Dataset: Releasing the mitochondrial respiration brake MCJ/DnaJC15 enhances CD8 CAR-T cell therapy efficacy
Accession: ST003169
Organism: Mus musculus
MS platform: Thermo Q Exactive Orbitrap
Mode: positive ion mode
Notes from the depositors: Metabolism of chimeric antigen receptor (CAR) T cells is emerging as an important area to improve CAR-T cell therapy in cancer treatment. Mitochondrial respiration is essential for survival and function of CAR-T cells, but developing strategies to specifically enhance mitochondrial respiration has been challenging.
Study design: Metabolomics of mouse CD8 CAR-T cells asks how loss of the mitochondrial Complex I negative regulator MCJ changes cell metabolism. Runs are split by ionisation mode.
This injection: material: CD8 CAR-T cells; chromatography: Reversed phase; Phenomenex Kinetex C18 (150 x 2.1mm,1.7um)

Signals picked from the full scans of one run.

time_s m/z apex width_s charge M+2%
36 319.940 3.4e6 4 - -
36 391.428 3.0e6 4 - -
36 314.961 2.8e6 4 - -
36 296.938 2.4e6 4 - -
36 377.925 2.0e6 3 - -
36 396.420 1.8e6 4 - -
36 293.977 1.8e6 4 - -
36 596.905 1.8e6 4 - -
36 287.461 1.7e6 4 - -
36 421.912 1.7e6 3 - -
36 175.018 1.2e7 2 - -
36 340.453 5.0e6 4 - -
36 370.914 2.2e6 4 - -
36 382.422 2.0e6 4 - -
36 312.459 1.9e6 3 - -
36 215.479 1.7e6 3 - -
36 200.766 1.6e6 3 - -
36 423.906 1.5e6 3 - -
36 345.446 1.4e6 4 - -
36 527.897 1.3e6 3 - -
36 377.430 1.2e6 3 - -
36 536.902 1.2e6 4 - -
36 102.013 4.9e7 4 1 -
36 220.471 1.1e7 4 - -
36 434.930 7.7e6 4 - -
36 331.448 5.5e6 4 - -
36 308.445 5.1e6 4 - -
36 300.951 4.4e6 4 - -
36 226.987 4.3e6 4 - -
36 275.966 3.3e6 4 - -
36 407.951 2.6e6 4 - -
36 160.055 2.5e6 4 - -
36 568.910 2.3e6 4 - -
36 398.909 2.2e6 4 - -
36 255.924 2.0e6 4 - -
36 550.900 1.9e6 4 - -
36 88.981 1.9e6 4 - -
36 428.899 1.8e6 3 - -
36 406.935 1.8e6 4 - -
36 282.940 1.8e6 4 - -
36 204.950 1.7e6 4 - -
36 474.904 1.7e6 4 - -
36 278.456 1.7e6 4 - -
36 522.904 1.6e6 3 - -
36 144.036 1.6e6 2 - -
36 488.902 1.6e6 3 - -
36 532.889 1.5e6 4 - -
36 540.915 1.5e6 4 - -
36 379.919 1.4e6 4 - -
36 305.943 1.4e6 4 - -
36 187.992 1.4e6 4 - -
36 324.438 1.4e6 4 - -
36 483.909 1.3e6 2 - -
36 229.490 1.3e6 4 - -
36 375.906 1.3e6 2 - -
36 435.415 1.2e6 3 - -
36 476.899 1.2e6 3 - -
36 264.971 1.1e6 4 - -
36 143.040 2.1e8 2 1 1
36 120.024 1.2e8 4 1 1
36 106.992 4.4e7 4 1 -
36 172.018 3.1e7 2 - -
36 356.941 2.2e7 4 - -
36 273.464 1.9e7 4 1 -
36 462.925 1.5e7 4 1 4
36 231.979 1.1e7 4 - -
36 402.946 8.8e6 4 - -
36 270.974 8.4e6 4 - -
36 284.972 8.1e6 4 - -
36 240.985 8.0e6 4 - -
36 259.466 7.2e6 4 - -
36 134.987 7.1e6 4 - -
36 490.920 5.5e6 4 - -
36 317.451 5.5e6 4 - -
36 196.998 5.1e6 4 - -
36 310.935 5.1e6 4 - -
36 144.024 5.0e6 4 - -
36 444.915 4.8e6 4 - -
36 338.435 4.5e6 4 - -
36 361.438 3.9e6 4 - -
36 352.433 3.9e6 4 - -
36 240.972 3.8e6 4 - -
36 416.920 3.2e6 4 - -
36 234.469 3.0e6 4 - -
36 322.443 2.9e6 4 - -
36 356.446 2.8e6 4 - -
36 393.916 2.6e6 4 - -
36 235.993 2.5e6 3 - -
36 97.008 2.2e6 4 - -
36 437.904 2.0e6 3 - -
36 349.930 2.0e6 4 - -
36 375.435 1.9e6 4 - -
36 163.018 1.9e6 4 - -
36 481.891 1.8e6 2 - -
36 266.948 1.8e6 3 - -
36 446.909 1.7e6 4 - -
36 204.045 1.7e6 4 - -
36 268.966 1.7e6 4 - -
36 363.927 1.6e6 4 - -
36 407.914 1.6e6 4 - -
36 333.443 1.6e6 3 - -
36 326.927 1.6e6 4 - -
36 211.466 1.6e6 4 - -
36 314.948 1.5e6 4 - -
36 268.472 1.5e6 4 - -
36 460.906 1.5e6 4 - -
36 333.938 1.4e6 3 - -
36 351.962 1.4e6 3 - -
36 166.029 1.4e6 4 - -
36 193.029 1.3e6 4 - -
36 515.917 1.2e6 3 - -
36 485.941 1.1e6 4 - -
37 158.003 1.3e9 4 1 1
37 130.008 2.6e8 1 1 2
37 176.013 1.3e8 4 1 1
37 199.029 3.7e7 4 1 1
37 194.966 3.4e7 4 1 -
37 328.946 2.7e7 4 1 -
37 171.034 1.7e7 3 - -
37 264.458 9.5e6 4 - -
37 384.935 9.2e6 4 - -
37 347.440 5.6e6 4 - -
37 161.050 4.7e6 4 - -
37 150.521 4.7e6 3 - -
37 261.969 4.4e6 4 - -
37 326.456 3.8e6 4 - -
37 229.477 3.8e6 4 - -
37 354.922 2.8e6 4 - -
37 294.448 2.7e6 4 - -
37 147.023 2.7e6 4 - -
37 340.925 2.7e6 4 - -
37 250.461 2.6e6 4 - -
37 263.987 2.6e6 4 - -
37 425.962 2.5e6 4 - -
37 190.029 2.5e6 4 - -
37 162.045 2.4e6 4 - -
37 152.998 2.4e6 4 - -
37 405.425 2.2e6 4 - -
37 366.430 1.9e6 4 - -
37 358.936 1.9e6 3 - -
37 414.430 1.8e6 4 - -
37 149.014 1.8e6 4 - -
37 379.957 1.6e6 4 - -
37 273.935 1.5e6 2 - -
37 236.977 1.5e6 4 - -
37 455.915 1.4e6 2 - -
37 543.889 1.2e6 2 - -
37 222.961 1.1e8 4 1 2
37 148.019 7.7e7 4 1 6
37 250.956 6.3e7 4 1 2
37 125.003 1.5e7 3 - -
37 116.976 1.4e7 1 - -
37 175.018 1.2e7 2 1 47
37 202.078 6.3e6 2 1 -
37 159.000 5.0e6 4 - -
37 338.930 4.4e6 4 - -
37 203.085 2.5e6 2 - -
37 255.453 2.4e6 4 - -
37 162.034 1.6e6 4 - -
37 325.426 1.5e6 1 - -
37 386.930 1.5e6 3 - -
37 94.045 1.3e6 2 - -
37 518.915 1.3e6 4 - -
37 130.008 2.6e8 2 1 2
37 90.526 1.4e7 2 - -
37 274.932 7.9e6 1 - -
37 145.035 7.6e6 2 - -
37 302.927 6.3e6 1 - -
37 199.990 5.1e6 2 - -
37 282.469 5.0e6 4 - -
37 82.537 4.6e6 2 - -
37 181.979 3.0e6 2 - -
37 370.443 2.9e6 3 - -
37 213.978 2.5e6 1 - -
37 227.985 2.5e6 2 - -
37 89.507 2.4e6 1 - -
37 79.018 2.3e6 2 - -
37 78.997 2.2e6 4 - -
37 122.019 1.7e6 2 - -
37 99.531 1.7e6 2 - -
37 73.532 1.7e6 2 - -
37 296.960 1.6e6 1 - -
37 384.912 1.5e6 4 - -
37 246.938 1.5e6 1 - -
37 144.037 1.5e6 1 - -
37 504.894 1.4e6 4 - -
37 335.932 1.3e6 4 - -
37 310.957 1.1e6 1 - -
37 81.521 8.4e6 1 - -
37 209.974 4.0e6 1 - -
37 125.986 3.9e6 2 - -
37 173.030 3.9e6 2 - -
37 70.013 2.7e6 1 - -
37 299.449 2.1e6 1 - -
37 231.971 2.0e6 1 - -
37 334.431 1.6e6 1 - -
37 330.941 1.5e6 2 - -
37 167.013 1.4e6 2 - -
37 243.968 1.4e6 1 - -
37 204.969 1.3e6 1 - -
37 151.035 1.3e6 2 - -
37 285.452 1.2e6 1 - -
37 464.920 1.2e6 3 - -
37 320.434 1.1e6 1 - -
38 196.961 2.8e7 1 - -
38 224.956 1.2e7 1 - -
38 284.935 5.9e6 1 - -
38 352.923 3.3e6 1 - -
38 256.941 2.7e6 1 - -
38 390.921 1.3e6 2 - -
38 380.918 1.2e6 1 - -
38 168.966 8.6e6 1 - -
38 332.936 4.3e6 1 - -
38 304.941 3.6e6 1 - -
38 468.911 2.3e6 1 - -
38 425.215 2.2e6 2 1 -
38 508.904 1.6e6 1 - -
38 400.926 1.4e6 5 - -
38 292.944 1.2e6 1 - -
39 362.926 9.6e6 1 - -
39 430.914 9.0e6 1 1 -
39 498.901 4.8e6 1 - -
39 566.889 4.0e6 1 - -
39 634.876 2.4e6 1 - -
39 702.864 1.6e6 1 - -
39 226.951 5.4e7 1 1 1
39 90.977 2.6e7 1 1 -
39 158.964 1.5e7 1 1 -
39 420.885 6.8e6 1 - -
39 352.898 6.2e6 1 - -
39 488.873 4.9e6 1 - -
39 242.925 4.8e6 1 1 6
39 294.939 4.6e6 1 - -
39 556.860 3.5e6 1 - -
39 624.848 3.1e6 1 1 31
39 692.835 2.2e6 1 - -
39 422.882 2.0e6 1 - -
39 354.895 2.0e6 1 - -
39 284.910 1.9e6 1 - -
39 682.806 1.5e6 1 - -
39 760.823 1.4e6 1 - -
39 616.816 1.3e6 1 - -
39 490.869 1.2e6 1 - -
39 558.856 1.1e6 1 - -
39 216.923 2.2e7 1 1 32
39 175.119 6.5e6 2 1 -
39 351.057 5.3e6 1 1 -
39 419.045 3.1e6 1 - -
39 410.856 2.9e6 1 - -
39 232.897 2.5e6 1 - -
39 546.831 2.2e6 1 - -
39 478.844 2.1e6 1 - -
39 614.819 1.9e6 1 - -
39 342.869 1.8e6 1 - -
39 412.853 1.8e6 1 - -
39 219.083 1.8e6 2 - -
39 480.841 1.5e6 1 - -
39 487.032 1.4e6 1 - -
39 344.866 1.2e6 1 - -
39 548.828 1.2e6 1 - -
39 283.070 1.4e7 2 1 4
39 104.107 8.2e6 1 1 -
39 80.948 5.0e6 2 - -
39 164.930 2.2e6 2 - -
39 206.894 2.1e6 1 - -
39 299.044 1.6e6 1 - -
39 208.891 1.3e6 1 - -
39 409.016 1.2e6 1 - -
40 203.053 4.8e6 1 1 -
40 341.029 2.4e6 1 1 34
40 280.092 1.7e6 1 - -
40 82.945 1.6e6 2 - -
40 398.987 1.5e6 1 - -
40 164.128 1.4e6 1 - -
40 191.040 1.4e6 2 - -
40 262.077 1.2e6 1 - -
40 239.106 5.4e7 2 1 4
40 261.088 2.6e7 2 1 4
40 477.205 4.4e6 1 1 -
40 277.062 3.0e6 1 - -
40 169.058 1.9e6 2 - -
40 256.821 1.6e6 1 - -
40 90.055 1.3e6 2 - -
40 169.986 1.3e6 1 - -
40 298.154 1.1e7 1 - -
40 240.096 6.5e6 1 - -
40 118.086 3.8e6 1 1 -
40 499.187 2.6e6 1 - -
40 207.985 2.6e6 2 - -
40 198.001 1.8e6 3 - -
40 218.114 1.1e7 2 1 1
40 132.077 9.9e6 1 1 1
40 147.076 7.8e6 2 1 -
40 162.112 7.5e6 1 1 -
40 98.984 4.3e6 1 - -
40 114.066 3.9e6 2 1 -
40 352.165 2.8e6 1 1 28
40 130.050 2.2e6 2 1 -
40 257.968 1.7e6 2 - -
40 184.073 1.7e6 2 - -
40 134.045 1.3e6 2 1 -
40 126.022 1.3e6 1 - -
41 549.972 5.7e6 3 1 3
41 577.967 5.5e6 3 1 3
41 148.060 3.8e6 2 1 -
41 370.175 2.3e6 1 1 -
41 627.949 1.4e6 2 1 -
41 132.077 1.2e7 1 1 1
42 116.071 6.6e6 1 1 -
42 132.077 6.2e6 1 - -
42 403.233 2.3e6 65 1 -
42 98.984 7.1e6 2 - -
42 116.071 6.0e6 2 1 -
45 118.086 1.4e6 2 - -
47 118.086 1.8e6 2 - -
47 90.526 1.3e6 2 - -
47 89.507 1.6e6 2 - -
48 98.512 2.3e6 1 - -
48 118.086 1.8e6 2 1 -
49 90.526 2.0e6 2 - -
49 81.521 1.5e6 2 - -
50 81.521 1.8e6 1 - -
50 158.003 8.4e6 9 1 1
50 89.507 3.0e6 3 - -
52 98.512 3.1e6 2 - -
53 204.123 6.3e6 2 1 1
53 98.512 3.1e6 3 - -
54 308.091 3.3e7 1 1 4
54 81.521 2.2e6 2 - -
54 307.083 2.4e7 1 2 -
54 89.507 2.7e6 2 - -
54 170.081 2.7e6 1 - -
54 263.192 1.4e6 1 - -
54 314.100 1.4e6 1 - -
54 205.029 1.2e6 1 - -
55 182.081 9.0e6 2 1 -
55 268.104 2.2e6 1 1 -
55 165.055 1.6e6 2 1 -
55 158.003 6.3e6 5 - -
56 89.507 3.6e6 2 - -
56 90.526 3.0e6 3 - -
57 110.020 1.2e6 11 - -
57 89.507 3.6e6 1 - -
57 132.102 3.3e6 1 - -
57 86.097 1.5e6 1 1 -
58 89.507 3.6e6 2 - -
58 90.526 3.0e6 2 - -
58 132.102 2.0e7 2 1 -
58 133.105 1.4e6 2 1 -
60 90.526 3.0e6 1 - -
62 132.102 2.2e7 2 1 -
62 86.097 3.4e6 2 1 -
62 133.105 1.5e6 2 1 -
62 98.512 3.7e6 3 - -
62 90.526 3.2e6 1 - -
64 90.526 3.2e6 3 - -
64 81.521 2.5e6 1 - -
64 89.507 4.0e6 5 - -
66 90.526 3.2e6 2 - -
66 110.020 1.6e6 8 - -
66 173.078 1.6e6 2 1 -
66 98.512 3.8e6 7 - -
67 89.507 4.1e6 3 - -
68 81.521 2.9e6 4 - -
69 89.507 3.9e6 2 - -
69 90.526 3.2e6 2 - -
69 98.512 3.6e6 1 - -
69 248.181 1.5e6 2 1 -
69 102.034 1.2e6 25 - -
70 90.526 3.3e6 2 - -
70 110.020 1.7e6 3 - -
70 98.512 3.6e6 2 - -
71 89.507 4.2e6 2 - -
71 110.020 1.6e6 4 - -
71 81.521 2.8e6 1 - -
74 110.020 1.5e6 3 - -
75 98.512 3.9e6 3 - -
75 90.526 3.3e6 4 - -
77 89.507 4.1e6 2 - -
77 90.526 3.2e6 1 - -
78 89.507 3.9e6 1 - -
79 90.526 3.3e6 4 - -
80 90.526 3.1e6 1 - -
80 81.521 2.8e6 2 - -
81 89.507 4.1e6 5 - -
81 90.526 3.2e6 2 - -
82 90.526 3.2e6 1 - -
83 90.526 3.2e6 2 - -
83 110.020 1.5e6 5 - -
84 98.512 3.6e6 1 - -
85 90.526 3.3e6 2 - -
85 89.507 4.0e6 2 - -
85 81.521 2.8e6 4 - -
85 166.086 6.3e6 3 1 -
86 90.526 3.3e6 1 - -
86 158.961 2.4e6 57 - -
87 89.507 3.5e6 1 - -
87 98.512 3.2e6 2 - -
87 81.521 2.3e6 1 - -
87 110.020 1.2e6 9 - -
